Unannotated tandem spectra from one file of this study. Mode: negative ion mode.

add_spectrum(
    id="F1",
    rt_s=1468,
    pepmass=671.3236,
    mz=[538.2884,559.2940,538.7883,149.0459,559.7980,161.0457,191.0558,255.2326,143.0353,621.4389,529.7827,604.3077,539.2944,560.2963],
    ab=[999,764,567,474,440,340,245,169,157,150,131,113,107,99]
)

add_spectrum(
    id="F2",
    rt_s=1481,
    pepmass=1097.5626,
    mz=[945.5380,1077.5886,946.5510,1059.5712,1078.5944,927.5327,783.4884,1060.5790,765.4811,987.5535,621.4386,161.0458,928.5394],
    ab=[999,814,452,389,369,295,262,179,157,147,144,132,121]
)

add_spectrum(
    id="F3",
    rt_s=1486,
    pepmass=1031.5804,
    mz=[945.5378,946.5509,927.5322,783.4879,765.4803,621.4390,161.0457,928.5389,987.5519,459.3849,784.4993],
    ab=[999,265,260,169,118,117,99,75,68,53,38]
)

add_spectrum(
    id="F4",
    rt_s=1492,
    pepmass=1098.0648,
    mz=[945.5381,1077.5886,946.5507,1059.5714,1078.5946,927.5322,783.4885,1060.5800,765.4808,621.4392,161.0459,928.5388,947.5538],
    ab=[999,694,458,386,341,256,218,195,152,140,121,119,114]
)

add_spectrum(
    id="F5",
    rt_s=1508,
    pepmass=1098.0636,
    mz=[945.5381,1077.5887,927.5323,1059.5715,1078.5947,946.5508,987.5525,783.4885,1060.5795,928.5394,621.4389,765.4803,988.5586,161.0456],
    ab=[999,993,544,508,492,474,463,310,264,234,226,204,203,203]
)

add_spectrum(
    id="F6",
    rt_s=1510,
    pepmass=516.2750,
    mz=[113.0244,161.0459,459.3842,143.0354,119.0351,159.0302,125.0245,179.0559,131.0352,114.0278,221.0672,261.9856,149.0461,256.1983,485.7610,129.0198,229.0743,444.7407],
    ab=[999,681,164,161,145,132,83,64,56,55,44,31,31,27,26,26,25,25]
)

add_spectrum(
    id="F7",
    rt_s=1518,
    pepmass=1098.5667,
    mz=[945.5376,1077.5881,1059.5710,946.5504,1078.5939,927.5321,987.5519,1060.5790,783.4879,928.5388,765.4801,621.4385,191.0557],
    ab=[999,866,480,423,412,400,269,248,239,175,175,168,150]
)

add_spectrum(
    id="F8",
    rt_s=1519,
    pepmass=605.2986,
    mz=[149.0460,131.0351,191.0561,161.0460,538.2886,293.0879,143.0354,459.3851,559.7926,559.2947,538.7888,233.0674,215.0567,529.2874,211.8668,431.7820,524.2317,132.0386],
    ab=[999,962,750,201,194,185,153,118,103,97,74,65,60,59,55,53,52,49]
)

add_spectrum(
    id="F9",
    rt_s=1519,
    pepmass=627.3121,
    mz=[149.0459,131.0350,191.0558,161.0459,621.4396,293.0878,143.0353,622.4388,311.0972,179.0567,138.9892,132.0385,356.7445,276.1146,222.9268],
    ab=[999,953,753,245,205,175,136,93,74,70,66,59,57,55,55]
)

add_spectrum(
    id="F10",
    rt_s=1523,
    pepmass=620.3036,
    mz=[553.2932,161.0458,179.0556,553.7936,143.0353,221.0671,131.0351,323.0979,554.2948,159.0303,459.3851,544.2906,472.2703,149.0461],
    ab=[999,848,810,662,421,403,212,209,173,172,150,108,101,94]
)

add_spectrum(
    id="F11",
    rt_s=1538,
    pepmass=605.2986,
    mz=[149.0453,131.0351,161.0458,191.0560,143.0353,293.0882,538.2886,459.3851,173.0455,159.0303,179.0568,233.0674,559.7979,603.4291,294.0924,254.1058,529.2825],
    ab=[999,746,538,468,299,268,177,154,108,104,72,65,59,58,58,52,52]
)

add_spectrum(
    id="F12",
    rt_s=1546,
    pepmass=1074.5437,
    mz=[945.5378,927.5322,946.5506,987.5526,928.5388,988.5588,765.4803,621.4387,161.0457,783.4881,766.4814,947.5540],
    ab=[999,672,571,557,448,384,204,200,195,184,115,113]
)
